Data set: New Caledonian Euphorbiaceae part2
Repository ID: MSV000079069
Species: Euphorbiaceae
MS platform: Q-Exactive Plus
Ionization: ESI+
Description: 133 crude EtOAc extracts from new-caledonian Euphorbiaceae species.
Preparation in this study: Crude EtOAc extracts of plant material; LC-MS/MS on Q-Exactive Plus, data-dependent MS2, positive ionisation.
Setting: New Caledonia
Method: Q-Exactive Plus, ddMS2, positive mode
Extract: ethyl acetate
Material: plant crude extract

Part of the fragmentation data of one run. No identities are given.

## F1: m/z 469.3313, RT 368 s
95.0860 99.7
105.0701 20.8
107.0858 19.1
109.1015 21.9
119.0858 39.4
121.1015 28.1
133.1012 23.4
135.1169 21.8
147.1169 22.7
175.1481 43.5
187.1481 33.5
189.1637 100.0
190.1674 27.1
205.1586 29.2
217.1587 48.2
233.1536 62.9
235.1691 23.0
271.2054 21.0
405.3149 19.4
423.3264 79.9
424.3294 62.7
469.3315 84.4

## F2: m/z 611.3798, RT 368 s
55.0549 7.6
63.9328 5.8
69.0705 4.2
81.0704 4.2
95.0861 3.7
97.0652 19.3
97.1016 22.1
107.0858 11.8
109.1015 26.6
121.1014 3.7
123.0807 29.6
125.0963 100.0
126.0994 3.6
135.1169 14.2
141.0911 17.0
151.1118 9.8
153.1274 31.2
163.1116 4.3
179.1066 6.8
181.1223 22.2
197.1171 12.2
199.1329 9.6

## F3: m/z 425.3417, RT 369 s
95.0859 45.3
107.0857 21.9
109.1014 27.9
111.0806 13.3
119.0858 14.7
121.1013 37.8
133.1013 13.4
135.1168 33.3
149.1323 13.4
161.1326 15.4
163.1480 20.3
175.1481 17.3
187.1482 18.1
189.1637 20.9
191.1792 23.4
201.1637 12.9
203.1427 24.3
205.1586 32.7
217.1586 85.1
245.1897 25.8
407.3305 40.9
425.3412 100.0

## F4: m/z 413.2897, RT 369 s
55.0550 30.8
57.0706 62.3
67.0549 47.4
69.0705 64.7
71.0861 43.8
81.0704 92.6
83.0860 81.1
85.1016 28.5
93.0702 29.2
95.0859 100.0
97.0652 30.7
97.1016 67.4
107.0858 39.7
109.1015 58.4
111.0808 23.2
121.1014 66.3
123.1170 23.6
125.0962 25.0
135.1168 61.8
139.1117 24.8
149.1325 36.7
163.1482 22.4

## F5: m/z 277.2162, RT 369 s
55.0550 16.0
67.0549 35.9
69.0705 25.6
71.0862 10.4
79.0548 49.4
81.0704 48.6
83.0861 15.1
91.0547 14.0
93.0703 100.0
95.0860 36.7
105.0702 20.7
107.0859 64.0
109.1015 18.1
119.0859 19.4
121.1014 53.4
133.1013 20.9
135.1169 50.0
147.1169 16.6
149.1326 28.1
151.1117 11.1
161.1324 12.0
277.2164 26.2

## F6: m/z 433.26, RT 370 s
81.0703 1.7
95.0859 1.6
107.0855 1.9
117.0548 5.9
133.1010 1.9
135.1167 1.7
145.1003 1.7
317.2085 27.2
318.2123 2.4
373.2356 13.4
385.9142 12.3
387.1502 1.6
400.9380 80.1
401.9398 10.6
433.2556 100.0

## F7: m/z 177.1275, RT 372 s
69.0705 6.9
79.0548 3.4
81.0705 6.5
83.0860 3.2
93.0704 18.7
95.0860 10.7
105.0702 4.4
107.0859 42.0
117.0701 3.5
119.0493 3.0
119.0858 22.8
121.1014 28.3
131.0855 3.2
133.1013 29.3
135.0806 3.5
135.1169 100.0
135.9264 3.0
136.1202 5.3
145.0283 7.0
149.1325 9.5
159.1169 15.3
177.1275 52.9

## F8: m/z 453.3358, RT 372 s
81.0704 50.8
93.0702 41.0
95.0859 100.0
107.0857 81.8
109.1014 63.8
119.0857 60.1
121.1013 87.2
123.1171 34.4
133.1013 66.8
135.1168 49.1
145.1012 44.0
147.1169 46.6
159.1166 42.4
161.1324 48.2
173.1324 47.2
175.1480 71.9
177.1638 37.8
187.1480 63.4
189.1635 65.8
201.1638 56.2
203.1792 46.5
453.3401 55.8

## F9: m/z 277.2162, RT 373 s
55.0550 15.9
67.0549 34.3
69.0705 22.1
79.0548 49.6
81.0704 47.1
83.0859 14.3
91.0547 14.5
93.0704 100.0
95.0860 38.0
97.1017 7.7
105.0703 17.0
107.0859 61.7
109.1014 21.4
119.0857 19.4
121.1014 52.8
133.1013 18.9
135.1170 48.2
147.1168 17.1
149.1326 23.5
161.1326 12.5
163.1483 7.8
277.2163 19.5

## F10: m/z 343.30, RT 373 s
69.0706 24.5
81.0704 74.2
85.0653 22.5
93.0705 24.4
95.0860 100.0
107.0858 48.8
109.1015 73.4
119.0858 32.9
121.1014 55.9
123.1170 48.1
133.1012 37.5
135.1170 46.2
137.1325 49.5
147.1169 30.1
149.1327 41.3
161.1325 30.0
163.1483 25.4
173.1329 24.6
175.1484 26.4
240.2321 44.3
325.2892 28.7
327.9714 44.9

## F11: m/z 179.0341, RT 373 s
95.0494 0.6
96.9382 0.6
151.0389 0.8
155.9747 1.7
177.0184 27.0
179.0339 100.0

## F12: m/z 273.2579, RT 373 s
55.0550 5.9
69.0705 26.5
81.0704 20.6
83.0861 9.4
93.0703 9.6
95.0860 23.3
97.1016 5.8
107.0859 22.2
109.1015 23.2
121.1014 18.9
123.1172 8.6
135.1169 11.8
147.1168 7.8
149.1326 35.3
161.1325 9.2
163.1481 100.0
175.1483 6.3
177.1640 8.9
191.1794 11.5
203.1796 10.6
217.1951 7.3
273.2581 12.2

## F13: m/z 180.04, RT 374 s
95.0496 3.0
109.0288 2.0
116.9721 6.8
123.0441 2.6
151.0390 2.9
155.9746 2.0
177.0183 100.0
178.0216 18.8
180.0371 77.9

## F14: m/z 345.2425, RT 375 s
81.0704 35.5
93.0702 28.4
95.0859 100.0
105.0701 39.1
107.0858 61.8
109.1014 58.3
119.0857 51.2
121.1012 77.2
123.1168 32.5
131.0854 38.2
133.1012 40.3
135.1168 57.4
145.1010 55.6
147.1167 28.3
149.0960 43.0
159.1168 41.4
161.1324 81.2
163.1119 30.1
173.1320 39.1
175.1482 26.4
187.1483 42.0
229.1586 27.1

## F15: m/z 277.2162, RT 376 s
55.0550 14.7
64.0038 14.9
67.0549 32.0
69.0706 23.7
79.0549 52.2
81.0706 47.8
83.0861 14.5
91.0548 14.3
93.0704 100.0
95.0861 34.6
105.0704 20.1
107.0860 67.6
109.1017 19.8
119.0857 18.8
121.1015 58.4
133.1015 20.8
135.1170 52.1
147.1171 16.6
149.1325 27.5
161.1327 12.4
163.1484 10.8
277.2169 27.5

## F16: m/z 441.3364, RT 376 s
81.0706 16.5
95.0860 100.0
107.0860 19.3
109.1017 28.6
119.0858 19.4
121.1015 25.4
123.1170 14.0
133.1013 16.5
135.1170 19.4
147.1170 16.8
161.1330 14.3
163.1486 17.2
175.1480 13.2
187.1490 13.8
189.1639 20.1
215.1431 12.9
283.2641 15.7
340.3210 16.0
405.3158 22.0
423.3261 67.2
424.3302 12.8
441.3408 29.4

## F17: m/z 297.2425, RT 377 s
55.0549 9.1
57.0342 8.3
57.0706 26.2
67.0549 30.9
69.0704 21.1
71.0861 22.3
81.0705 44.5
83.0860 11.1
93.0703 12.5
95.0859 45.1
97.1017 11.2
107.0860 12.4
109.1015 27.8
119.0856 8.0
121.1016 12.3
123.1169 8.2
135.1165 12.3
141.1275 8.0
153.1273 8.7
169.1590 21.9
183.1380 100.0
251.2370 8.8

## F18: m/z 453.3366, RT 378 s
81.0704 37.2
93.0704 30.3
95.0860 66.9
105.0703 38.3
107.0859 58.6
109.1015 49.0
119.0858 76.6
121.1014 63.2
133.1013 57.9
135.1169 34.4
145.1013 51.6
147.1169 30.3
159.1168 57.1
161.1325 33.4
173.1326 31.2
175.1481 45.0
187.1483 56.9
189.1638 90.1
201.1639 100.0
213.1637 36.0
215.1795 37.6
219.1743 28.4

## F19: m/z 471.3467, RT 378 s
81.0702 22.4
95.0860 38.5
107.0859 29.5
109.1014 32.9
119.0857 34.4
121.1014 29.5
133.1014 29.7
135.1170 32.2
147.1166 30.8
149.1326 23.9
161.1325 23.0
175.1482 34.6
177.1636 24.0
187.1481 43.8
189.1638 44.9
201.1636 57.3
203.1793 25.8
205.1587 52.2
329.2476 34.4
407.3329 25.9
425.3414 100.0
426.3441 20.2

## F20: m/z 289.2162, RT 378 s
63.9676 24.5
69.0704 24.8
81.0704 62.0
93.0703 36.7
95.0859 57.7
107.0858 72.0
109.1015 85.7
119.0857 36.0
121.1013 57.5
123.1170 100.0
133.1012 32.8
135.0805 27.1
135.1169 48.3
147.1169 30.3
149.1326 24.5
159.1168 27.7
161.1324 25.8
173.1323 28.4
187.1481 34.3
243.2104 56.8
271.2055 31.1
289.2163 36.0

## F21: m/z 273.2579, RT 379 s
69.0705 28.2
81.0704 22.0
83.0860 8.2
93.0702 9.4
95.0860 27.2
107.0859 23.9
109.1014 24.8
119.0858 9.0
121.1014 22.5
123.1169 12.2
133.1013 7.9
135.1169 14.0
147.1171 8.6
149.1325 42.2
161.1326 10.5
163.1481 100.0
175.1481 9.9
177.1638 8.1
189.1642 7.6
191.1796 13.7
203.1790 8.8
273.2581 15.6

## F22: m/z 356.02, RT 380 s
266.9974 2.9
291.0425 2.3
302.0343 2.5
305.0200 2.1
310.9881 2.1
311.9950 15.9
312.9997 4.1
313.9918 7.1
320.0440 8.5
321.0477 2.2
322.0417 1.7
322.9872 2.4
339.9899 33.3
340.9934 8.9
341.9871 15.6
356.0167 100.0

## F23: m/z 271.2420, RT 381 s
69.0705 14.9
81.0705 23.9
95.0860 47.3
107.0859 27.6
109.1015 40.2
119.0857 29.3
121.1014 27.6
123.1171 18.2
133.1013 21.7
135.1169 16.9
145.1012 22.2
147.1168 22.7
149.1325 16.4
159.1170 32.3
161.1325 32.1
163.1482 20.7
173.1326 21.8
175.1482 22.7
187.1482 20.9
201.1638 39.6
215.1795 39.6
271.2420 100.0

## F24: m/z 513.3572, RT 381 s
81.0704 31.0
95.0860 73.3
107.0858 57.3
109.1016 48.0
119.0857 55.1
121.1014 56.0
123.1172 23.0
133.1013 55.3
135.1171 35.1
145.1014 51.8
147.1171 27.3
159.1168 43.1
161.1325 34.8
173.1327 31.0
175.1481 39.2
177.1637 23.8
187.1481 52.1
189.1636 71.8
201.1637 100.0
215.1793 23.9
247.1677 27.2
513.3587 52.4

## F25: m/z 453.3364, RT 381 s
81.0704 37.4
95.0860 88.1
105.0702 46.8
107.0858 87.4
109.1014 59.7
119.0857 93.0
121.1013 79.4
123.1169 40.1
133.1013 68.1
135.1168 49.9
145.1012 64.9
147.1168 33.9
159.1168 73.9
161.1324 36.4
173.1325 35.9
175.1482 56.8
187.1481 62.4
189.1638 80.8
201.1638 100.0
213.1636 50.6
215.1793 44.8
219.1740 34.7

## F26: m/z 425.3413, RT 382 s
69.0705 25.8
81.0704 50.1
93.0702 25.8
95.0860 90.5
105.0702 100.0
107.0859 58.3
109.1015 62.0
119.0857 75.6
121.1014 60.2
133.1012 39.3
135.1169 47.5
147.1169 34.5
149.1325 36.5
161.1329 26.4
163.1483 28.1
175.1482 83.2
177.1641 32.8
187.1483 31.5
189.1638 81.9
191.1794 71.6
203.1795 30.1
235.1691 55.4

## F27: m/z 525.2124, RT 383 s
164.0467 34.3
192.0416 27.2
199.0751 25.3
204.0414 16.0
206.0573 100.0
217.0505 20.3
217.0857 27.1
226.0993 18.3
227.0705 17.3
229.0856 27.6
231.0652 84.8
244.1094 42.7
245.0805 66.5
246.0883 90.9
262.1201 79.5
263.1267 42.1
275.1280 19.2
423.1455 35.5
451.1384 49.8
461.1948 18.6
489.1921 30.2
507.2011 85.6

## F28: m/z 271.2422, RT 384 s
69.0705 20.7
81.0704 27.1
95.0859 46.7
107.0858 27.7
109.1014 58.0
119.0856 40.8
121.1013 24.9
123.1169 24.0
133.1013 25.2
145.1011 29.7
147.1168 28.9
149.1324 19.2
159.1167 49.3
161.1323 46.0
163.1480 21.4
173.1325 26.8
175.1480 32.3
187.1481 30.7
201.1637 46.8
215.1791 40.8
229.1948 21.2
271.2417 100.0

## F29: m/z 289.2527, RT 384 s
69.0705 47.9
81.0703 36.8
93.0703 22.0
95.0859 49.8
105.0701 19.6
107.0858 63.5
109.1014 40.5
119.0856 47.6
121.1014 38.3
123.1169 21.3
133.1012 27.7
135.1167 17.4
147.1169 50.2
159.1167 23.5
161.1323 100.0
173.1326 19.4
175.1480 30.5
179.1431 59.3
189.1638 24.4
201.1638 21.5
215.1791 18.6
271.2414 22.2

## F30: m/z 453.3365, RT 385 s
81.0704 13.1
93.0703 9.6
95.0859 25.3
105.0702 11.8
107.0856 14.7
109.1014 16.9
119.0856 19.6
121.1012 20.3
133.1010 15.6
135.1168 17.2
145.1009 8.3
147.1167 12.0
159.1166 10.9
161.1323 8.0
175.1478 13.0
187.1482 12.3
189.1636 18.0
201.1640 9.5
235.1692 13.0
299.2005 9.0
435.3256 22.6
453.3361 100.0

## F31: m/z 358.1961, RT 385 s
57.0706 3.0
81.0703 2.3
83.0860 2.2
95.0859 2.4
107.0854 2.0
121.1012 2.9
135.1167 2.3
139.0211 8.4
153.0367 3.7
161.0959 2.0
179.0524 11.1
194.0756 3.1
195.0837 16.3
342.9901 2.9
343.1723 100.0
344.1754 7.2
358.1957 69.2

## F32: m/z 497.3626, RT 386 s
81.0704 41.2
93.0702 36.1
95.0860 100.0
105.0705 27.1
107.0858 54.4
109.1014 82.8
119.0856 63.9
121.1013 64.7
123.1171 30.1
133.1012 56.5
135.1169 39.3
145.1017 31.8
147.1170 54.0
159.1167 43.9
161.1326 40.2
173.1322 33.4
175.1480 51.6
187.1485 33.1
189.1636 35.7
201.1636 84.4
203.1793 38.6
497.3553 38.5

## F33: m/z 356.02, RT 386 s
95.0857 1.3
291.0415 5.1
292.0459 1.6
302.0335 7.3
303.0383 1.9
304.0338 1.4
305.0214 3.3
310.9871 1.5
311.9946 17.7
312.9991 2.8
313.9916 5.7
319.0361 2.1
320.0443 20.8
321.0480 5.8
322.0418 4.6
339.9897 40.0
340.9933 13.9
341.9868 21.8
356.0165 100.0

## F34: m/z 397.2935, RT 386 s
55.0550 40.8
57.0342 26.7
57.0706 14.6
67.0549 69.3
69.0705 69.8
79.0547 19.3
81.0704 96.7
83.0860 56.6
93.0703 31.9
95.0859 100.0
97.1016 35.4
105.0702 14.3
107.0858 32.3
109.1014 51.4
119.0857 20.4
121.1013 36.7
123.1169 22.3
133.1013 18.8
135.1168 23.0
147.1167 24.0
149.1324 13.8
161.1324 17.4

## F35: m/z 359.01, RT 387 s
81.0702 0.5
95.0858 1.1
133.1014 0.6
135.1168 0.6
139.0211 1.6
179.0521 1.0
195.0837 1.5
293.0386 1.5
304.0317 1.6
314.9961 2.7
315.9897 4.4
321.0474 0.5
322.0411 6.2
323.0450 2.1
342.9900 7.2
343.1726 5.3
343.9842 14.8
344.1742 2.0
344.9875 1.0
359.0077 100.0

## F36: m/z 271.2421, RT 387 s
69.0705 20.9
81.0704 32.1
95.0859 57.1
107.0858 28.4
109.1015 64.6
119.0858 33.7
121.1014 30.3
123.1169 18.5
133.1013 21.8
135.1169 21.1
145.1012 32.5
147.1168 26.0
149.1324 22.0
159.1167 52.0
161.1325 38.5
163.1483 19.0
173.1325 26.3
175.1482 30.6
187.1481 28.9
201.1637 45.6
215.1797 38.3
271.2418 100.0

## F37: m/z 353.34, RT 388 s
55.0549 24.0
57.0342 26.5
57.0706 50.2
67.0548 47.7
69.0705 53.5
71.0862 47.0
81.0704 81.7
83.0860 46.9
85.1016 22.4
93.0703 18.6
95.0859 100.0
97.1015 35.1
107.0860 12.9
109.1014 49.0
111.1169 9.9
121.1012 20.0
123.1171 17.6
131.0492 15.2
135.1165 13.1
151.0752 9.5
161.0599 9.4
339.9907 10.2

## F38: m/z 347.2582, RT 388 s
69.0704 18.0
81.0704 72.7
93.0703 19.5
95.0859 56.1
107.0858 19.4
109.1015 69.9
119.0859 23.2
121.1012 70.2
123.1174 22.9
133.1012 41.8
135.1169 42.7
147.1169 16.3
149.1334 21.0
161.1324 43.1
173.1325 22.0
175.1484 57.9
189.1637 19.7
203.1800 100.0
213.1643 37.8
229.1949 19.2
269.2263 41.3
287.2378 16.2

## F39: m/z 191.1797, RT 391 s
55.0550 6.4
57.0706 3.9
67.0550 4.4
69.0706 25.1
79.0549 4.9
81.0705 13.5
83.0861 15.0
93.0704 20.1
95.0860 73.8
96.0893 3.9
97.1016 12.0
105.9636 5.4
107.0859 40.3
109.1016 46.5
121.1015 80.6
122.1045 4.9
123.1171 8.7
135.1170 72.7
136.1208 4.5
149.1326 24.8
163.0280 5.2
191.1796 100.0

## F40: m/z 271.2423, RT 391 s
69.0705 16.9
81.0704 26.6
95.0859 42.7
107.0858 28.8
109.1014 42.2
119.0857 27.3
121.1014 26.5
123.1169 19.6
133.1013 25.3
135.1168 22.4
145.1012 25.4
147.1168 25.0
149.1324 18.9
159.1168 38.9
161.1325 32.7
163.1480 20.5
173.1326 24.2
175.1482 27.8
187.1480 22.5
201.1636 35.6
215.1794 30.8
271.2418 100.0

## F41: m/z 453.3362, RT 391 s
81.0704 63.5
93.0704 37.3
95.0860 83.6
105.0702 36.6
107.0859 66.6
109.1016 71.4
119.0858 84.3
121.1014 72.6
123.1172 40.1
133.1013 58.7
135.1170 51.8
145.1009 44.3
147.1172 47.8
159.1171 51.3
161.1327 54.1
173.1323 43.4
175.1481 100.0
187.1483 60.2
189.1638 75.2
201.1638 59.5
235.1694 58.7
453.3410 58.3

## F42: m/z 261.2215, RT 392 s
67.0549 35.5
79.0548 38.7
81.0705 57.5
93.0704 74.2
95.0860 58.9
105.0703 20.9
107.0859 66.8
109.1016 28.1
119.0859 22.5
121.1015 71.9
133.1014 26.0
135.1171 61.1
145.1014 26.0
147.1171 22.6
149.1326 45.7
159.1169 20.5
161.1325 23.0
163.1483 34.3
173.1327 22.7
215.1796 100.0
243.2108 41.4
261.2213 51.9

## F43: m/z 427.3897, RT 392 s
57.0705 2.9
71.0861 2.4
95.0860 6.6
107.0859 2.6
109.1015 4.2
119.0859 3.0
121.1016 3.4
123.1170 2.3
133.1015 2.2
135.1171 3.9
147.1168 3.9
149.1325 3.7
163.1483 3.1
177.1639 2.6
187.1481 3.6
189.1641 6.9
201.1637 2.9
205.1589 12.0
207.1742 4.8
324.3261 100.0
325.3296 11.0
409.3484 2.2

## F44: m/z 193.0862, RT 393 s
91.0547 1.4
105.0704 1.4
115.0546 3.8
117.0701 2.2
132.0571 1.7
133.0649 2.0
137.0598 16.6
137.0958 1.3
143.0490 1.5
144.0571 2.5
145.0653 2.2
147.0805 12.5
160.0519 12.8
162.0680 1.5
163.0393 1.3
163.0756 1.5
165.0911 27.0
166.0948 1.1
175.0755 52.9
176.0792 2.7
178.0625 14.5
193.0860 100.0

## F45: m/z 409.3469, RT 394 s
81.0704 46.4
95.0860 61.7
107.0859 43.8
109.1016 35.6
119.0857 28.9
121.1014 43.9
135.1169 48.7
147.1170 39.7
149.1325 84.5
163.1481 100.0
175.1480 33.0
177.1637 39.3
187.1481 35.5
189.1640 42.5
201.1639 34.2
203.1795 37.4
215.1794 40.8
229.1950 42.2
241.1952 31.8
255.2107 65.4
269.2266 28.0
409.3465 50.8

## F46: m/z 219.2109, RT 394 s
55.0550 13.3
57.0706 12.7
64.0759 11.9
67.0549 34.0
69.0705 28.9
79.0548 29.2
81.0704 63.3
83.0861 18.1
93.0703 62.7
95.0860 57.8
97.1017 9.7
107.0859 69.9
109.1015 35.7
121.1014 93.5
122.1048 5.8
123.1170 23.2
135.1169 100.0
137.1326 16.9
149.1325 67.1
163.1482 38.6
177.1636 13.5
219.2105 61.2

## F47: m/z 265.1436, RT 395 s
64.0056 13.1
67.0547 9.8
69.0705 19.3
81.0704 13.4
95.0860 14.0
109.1013 8.7
137.0598 25.4
149.0599 13.9
163.0753 45.8
175.0755 8.3
177.0550 19.0
177.0909 38.7
178.0625 8.8
179.0700 10.3
189.0910 7.6
191.0702 100.0
192.0769 15.4
205.0859 12.8
219.1377 22.8
229.1226 16.8
247.1329 69.0
265.1427 15.5

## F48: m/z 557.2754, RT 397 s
89.0603 12.6
137.0600 5.0
163.0754 7.4
175.0753 6.8
193.0496 2.2
217.1225 11.2
235.1328 25.5
236.1369 2.0
263.1278 100.0
264.1316 6.5

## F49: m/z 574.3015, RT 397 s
137.0598 4.7
163.0754 6.3
175.0756 3.9
179.0338 2.4
179.0705 2.1
193.0497 2.0
217.1224 9.6
235.1327 21.1
236.1355 3.9
245.1172 2.9
263.1277 100.0
264.1311 22.2

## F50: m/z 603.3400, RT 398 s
137.0597 4.2
163.0755 6.4
175.0753 3.2
177.0909 2.1
179.0340 2.4
193.0495 3.6
217.1225 8.8
227.1071 2.8
235.1329 21.2
236.1360 3.9
245.1174 5.7
263.1277 100.0
264.1311 21.7

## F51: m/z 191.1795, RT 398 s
55.0549 6.9
57.0707 4.4
67.0547 3.6
69.0705 28.1
79.0547 3.0
81.0704 10.3
83.0860 17.6
93.0703 20.2
95.0860 76.2
96.0892 3.3
97.1016 10.3
107.0859 41.0
109.1015 45.6
121.1014 88.3
122.1047 4.6
123.1169 7.5
135.1169 72.4
136.1203 4.4
147.1172 2.4
149.1324 21.8
163.1479 3.7
191.1795 100.0

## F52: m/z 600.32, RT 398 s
89.0601 13.8
133.0859 4.2
163.0752 3.9
217.1225 6.9
235.1327 17.9
263.1277 100.0
264.1300 8.6

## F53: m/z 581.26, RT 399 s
317.1351 86.5
318.1385 100.0
319.1407 23.7
337.0573 2.9
355.0673 3.0

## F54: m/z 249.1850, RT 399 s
55.0550 9.5
69.0705 6.9
81.0705 5.3
83.0861 8.0
93.0703 6.3
95.0861 16.5
97.1017 5.1
105.0704 5.2
107.0860 14.1
109.1016 13.9
119.0859 19.5
121.1016 12.2
133.1014 27.7
135.1171 9.3
147.1170 20.8
149.1325 6.5
153.0911 8.5
161.1327 10.5
167.1066 8.9
203.1797 100.0
204.1832 8.8
205.1958 5.7

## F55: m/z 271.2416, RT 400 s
81.0703 27.0
95.0858 46.7
107.0857 25.3
109.1014 35.6
119.0857 31.7
121.1012 28.9
123.1168 21.8
133.1011 24.0
135.1167 21.2
145.1010 26.0
147.1167 25.8
159.1166 47.4
161.1323 40.0
163.1479 22.2
173.1322 25.2
175.1479 31.7
187.1478 29.5
189.1635 21.2
201.1637 49.1
215.1792 50.5
229.1947 22.1
271.2416 100.0

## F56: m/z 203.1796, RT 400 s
55.0550 7.1
67.0548 5.4
69.0706 10.7
81.0706 12.2
83.0861 4.9
84.9602 7.1
91.0547 6.0
93.0704 6.7
95.0860 46.2
105.0703 25.8
107.0860 24.1
109.1015 29.9
119.0859 42.8
121.1014 15.9
123.1170 4.2
133.1014 71.9
135.1171 3.9
147.1169 58.8
161.1326 28.6
174.1402 3.7
175.1484 11.5
203.1796 100.0

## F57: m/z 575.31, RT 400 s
137.0596 2.5
163.0751 5.9
175.0757 4.4
177.0904 3.0
179.0703 2.6
217.1226 9.4
235.1328 20.3
236.1362 4.1
263.1276 100.0
264.1308 22.5

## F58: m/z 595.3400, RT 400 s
245.0466 11.7
245.0832 47.1
261.0764 7.1
262.0854 13.4
263.0936 30.2
273.0880 4.7
277.1100 32.1
279.1250 57.1
280.0968 12.1
294.0757 23.8
295.1200 28.7
305.1154 13.4
436.2248 10.2
447.2170 10.5
449.2340 61.6
451.2505 27.3
452.2547 5.1
463.2515 8.6
465.2672 52.0
467.2830 100.0
468.2843 14.1
531.2984 8.1

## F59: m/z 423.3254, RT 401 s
81.0703 59.0
95.0859 83.5
105.0701 67.6
107.0857 60.8
109.1015 68.9
119.0856 84.1
121.1012 69.9
123.1169 36.2
133.1010 46.7
135.1167 47.6
145.1009 35.1
147.1168 44.9
149.1322 100.0
163.1481 45.0
173.1324 38.3
175.1481 46.7
177.1634 36.0
187.1478 55.5
189.1635 96.0
207.1741 76.8
233.1532 94.6
423.3241 58.7

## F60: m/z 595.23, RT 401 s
64.0017 24.2
64.0055 11.2
245.0828 43.1
261.0781 10.7
262.0850 10.3
263.0942 27.7
277.1092 31.2
279.1247 47.5
280.0968 11.7
294.0750 26.2
295.1199 26.5
436.2253 13.6
447.2197 11.5
449.2340 50.4
450.2369 11.0
451.2495 27.3
463.2445 10.5
465.2646 48.7
467.2815 100.0
468.2811 11.2
511.2693 9.8
531.2970 19.8

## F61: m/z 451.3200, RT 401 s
95.0858 31.3
105.0701 45.5
107.0856 25.2
109.1013 25.5
119.0857 44.5
121.1013 25.7
133.1011 28.2
135.1167 25.0
145.1010 30.2
147.1163 22.1
161.1322 29.7
173.1325 18.9
175.1480 72.9
187.1479 42.7
189.1633 32.6
199.1479 24.3
201.1634 22.3
217.1584 100.0
233.1532 93.1
405.3145 29.7
433.3101 26.4
451.3217 67.3

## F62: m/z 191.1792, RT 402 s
55.0549 5.6
57.0704 4.3
64.0080 10.3
64.0102 1.8
67.0547 3.9
69.0704 24.1
79.0546 3.8
81.0703 12.5
83.0860 16.8
93.0702 20.9
95.0858 65.5
97.1015 10.3
107.0857 34.0
109.1013 47.8
121.1012 74.1
122.1044 2.7
123.1168 7.8
135.1167 75.3
136.1201 4.1
149.1323 34.2
150.1355 3.5
191.1791 100.0

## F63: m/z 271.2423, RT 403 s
69.0706 23.2
81.0705 35.8
95.0860 48.3
107.0859 34.7
109.1016 43.9
119.0858 36.5
121.1015 28.0
123.1172 21.7
133.1013 26.3
135.1170 21.4
145.1014 45.6
147.1170 28.0
149.1327 24.2
159.1170 62.7
161.1325 34.6
173.1326 39.1
175.1483 27.9
187.1483 37.4
201.1640 51.1
215.1797 57.6
229.1955 26.2
271.2421 100.0
